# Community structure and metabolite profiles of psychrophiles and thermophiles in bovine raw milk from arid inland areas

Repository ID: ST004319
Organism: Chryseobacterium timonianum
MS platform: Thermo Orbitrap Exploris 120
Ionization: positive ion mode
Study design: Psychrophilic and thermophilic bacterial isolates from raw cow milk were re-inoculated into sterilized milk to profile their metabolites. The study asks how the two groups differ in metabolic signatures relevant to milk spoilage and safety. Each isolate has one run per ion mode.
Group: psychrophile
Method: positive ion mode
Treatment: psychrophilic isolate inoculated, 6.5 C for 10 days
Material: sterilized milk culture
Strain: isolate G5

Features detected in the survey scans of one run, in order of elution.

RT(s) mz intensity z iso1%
348 376.2601 1.8e7 1 23
348 393.2869 1.7e7 1 24
348 421.3181 9.7e6 1 26
348 773.4943 1.2e6 1 45
348 768.5390 1.1e6 1 47
348 111.0204 2.7e6 - -
348 112.0191 1.0e6 - -
350 179.1070 1.6e6 1 12
350 100.0113 1.1e6 - -
351 111.0204 2.5e6 - -
351 111.5193 1.9e6 1 5
351 118.0864 4.2e5 - -
352 437.1941 2.1e7 1 26
352 415.2123 1.7e7 1 27
352 460.2702 9.3e6 1 27
352 432.2389 5.9e6 1 28
352 851.3990 2.3e6 1 49
352 846.4433 4.2e5 1 53
352 281.1389 3.8e5 1 19
352 453.1683 1.1e6 1 29
352 119.0857 4.0e5 - -
352 100.0113 1.1e6 - -
352 112.0181 9.5e5 - -
352 330.3374 9.1e6 1 23
353 374.3636 5.5e5 1 24
354 346.3322 7.9e5 1 19
354 278.2096 4.9e5 1 21
354 286.3110 2.0e6 1 19
354 110.0202 9.0e5 - -
354 256.2276 8.4e5 - -
355 323.1471 1.2e6 1 17
357 111.0204 1.9e6 - -
357 376.3142 1.2e6 2 50
357 751.6204 4.7e5 1 37
358 242.2847 5.2e5 1 18
359 437.1943 4.3e6 1 27
359 415.2123 3.5e6 1 27
359 238.2170 6.0e5 1 16
359 314.3060 4.9e5 1 23
359 851.3992 4.0e5 1 59
359 183.0807 6.3e5 1 18
360 344.3165 8.2e5 1 22
360 110.0202 7.4e5 - -
360 118.0864 4.0e5 - -
361 256.3004 1.1e6 1 18
362 376.3141 3.4e6 2 50
362 751.6203 8.8e5 1 48
363 112.0181 8.0e5 - -
363 100.0113 7.3e5 - -
363 332.3318 4.2e5 1 22
364 302.2696 7.2e5 1 21
364 110.0202 7.2e5 - -
364 354.3010 4.2e5 2 51
365 111.0204 1.8e6 - -
365 270.3161 7.1e5 1 25
366 177.1277 1.8e6 1 13
366 372.3480 1.3e6 1 23
366 478.3226 7.4e5 1 35
367 195.1020 9.7e6 1 13
367 167.0706 3.1e6 1 10
367 193.1227 5.7e5 - -
367 111.0204 1.6e6 - -
369 302.2695 2.4e6 1 17
369 111.0204 1.4e6 1 7
369 110.0202 7.3e5 - -
371 110.0201 7.9e5 - -
371 297.0830 4.1e5 1 27
371 223.0640 6.7e5 - -
373 386.3271 3.8e5 1 23
373 358.3687 1.4e7 1 25
373 440.4105 2.0e7 1 30
374 484.4368 1.3e6 1 34
374 402.3947 6.6e5 1 28
374 313.1755 5.4e5 1 20
375 251.2010 1.7e7 1 18
375 269.2116 1.1e7 1 18
375 197.0965 6.9e6 1 15
375 291.1936 1.4e6 1 19
375 374.3635 1.1e6 1 29
375 233.1904 4.1e5 1 22
375 581.3799 4.0e5 1 29
375 391.1652 5.1e5 1 15
375 314.3423 3.1e6 1 20
375 369.1830 5.0e5 1 23
376 306.2433 2.8e6 1 24
376 414.2408 4.0e5 1 26
376 302.2694 6.2e5 1 20
377 110.0201 1.1e6 - -
377 197.1175 7.1e5 1 11
377 356.3526 3.9e5 1 20
378 253.1803 3.6e6 1 17
378 200.2012 1.8e6 1 18
378 342.3372 5.9e5 1 23
379 406.0727 4.8e5 1 24
379 540.4268 4.0e6 1 38
379 270.3160 1.4e6 - -
380 447.0999 4.1e5 1 46
380 276.1598 4.8e5 1 15
380 372.3477 4.1e5 - -
381 338.3424 9.8e7 - -
381 340.3487 3.1e6 - -
381 255.2323 5.4e5 1 15
381 200.9727 4.2e5 - -
381 315.1961 1.2e6 1 19
381 584.4526 4.1e5 1 42
382 303.2326 4.6e5 1 27
382 327.0789 4.6e5 1 26
382 297.2431 4.1e5 - -
382 284.3317 8.3e6 1 21
382 321.3158 1.1e6 - -
383 459.3564 6.0e5 1 27
383 111.0203 1.2e6 - -
383 338.3634 5.9e5 - -
384 339.3456 2.4e7 - -
384 377.3208 9.4e5 - -
384 338.3155 6.6e5 - -
384 334.2749 1.6e6 1 22
384 374.2670 5.5e5 1 23
385 476.2989 3.6e6 1 35
385 379.3369 7.2e5 1 34
385 110.0201 2.5e6 - -
385 400.3790 9.8e5 1 30
386 298.3474 6.3e6 1 25
386 455.3529 8.0e5 1 34
386 437.3422 7.8e5 1 29
386 269.2118 5.1e5 1 17
386 573.4888 4.4e5 - -
386 251.2010 1.1e6 1 16
386 312.3630 9.0e5 1 25
388 318.2412 3.9e5 1 28
388 296.2587 3.8e5 1 24
388 223.9888 9.8e5 - -
388 271.2273 3.9e6 1 17
389 284.2954 1.5e7 1 20
391 326.2121 7.1e5 1 26
391 311.1650 4.1e5 1 22
392 235.1697 6.5e6 1 17
392 204.1386 1.1e6 1 15
392 326.3787 6.7e5 1 27
392 468.4419 1.5e7 1 34
393 249.1854 3.0e6 1 16
393 512.4681 1.1e6 1 32
393 312.2540 3.8e5 1 20
395 883.3584 4.4e5 1 39
395 363.2150 4.6e5 1 21
397 365.1366 4.7e6 1 23
397 414.3587 8.3e5 1 35
397 277.1803 4.0e5 1 23
398 388.2127 4.3e5 1 30
398 163.0756 1.2e6 - -
398 343.1546 4.4e5 1 32
398 221.1540 5.5e5 - -
399 368.4256 7.7e5 1 24
399 347.3146 5.2e5 - -
400 348.2904 4.3e5 1 31
400 964.4408 5.0e5 1 49
400 554.4428 6.6e5 1 38
400 969.3953 5.5e5 1 59
401 346.3110 2.1e6 - -
401 330.3009 6.4e5 1 27
401 568.4581 3.6e6 1 38
401 219.1747 1.3e6 1 17
401 502.3451 6.2e5 - -
402 927.7128 7.4e5 - -
402 479.2693 7.3e5 - -
403 310.3110 2.1e7 1 22
403 457.2875 1.4e6 1 33
403 266.2483 6.3e5 1 22
403 111.0203 1.5e6 - -
404 383.2047 2.3e7 1 20
404 312.3176 5.1e5 - -
404 612.4843 4.7e5 - -
404 361.2227 7.5e6 1 20
404 406.2806 2.8e6 1 23
404 378.2492 1.5e6 1 21
404 297.2429 1.3e6 1 22
404 259.1544 1.2e6 1 14
404 743.4194 4.9e5 1 42
404 185.0810 4.2e5 - -
404 371.1018 4.1e5 - -
404 760.5837 4.0e5 - -
404 279.2322 1.2e6 1 17
404 312.3630 1.8e6 1 22
404 374.2485 6.9e5 1 32
405 536.1663 8.6e5 - -
405 521.1181 5.2e5 1 50
405 537.1670 5.1e5 - -
405 699.4960 4.9e5 1 58
405 815.6988 4.1e5 - -
406 673.4812 2.8e6 1 40
406 576.5077 8.8e5 - -
406 613.1633 4.6e5 - -
406 538.1441 4.0e5 - -
406 786.6019 6.1e5 - -
406 690.5073 2.1e6 - -
406 577.5200 1.5e6 - -
406 279.1596 3.6e7 1 17
406 208.0697 2.3e6 2 25
406 330.3009 2.1e6 1 20
406 692.5230 1.3e6 1 43
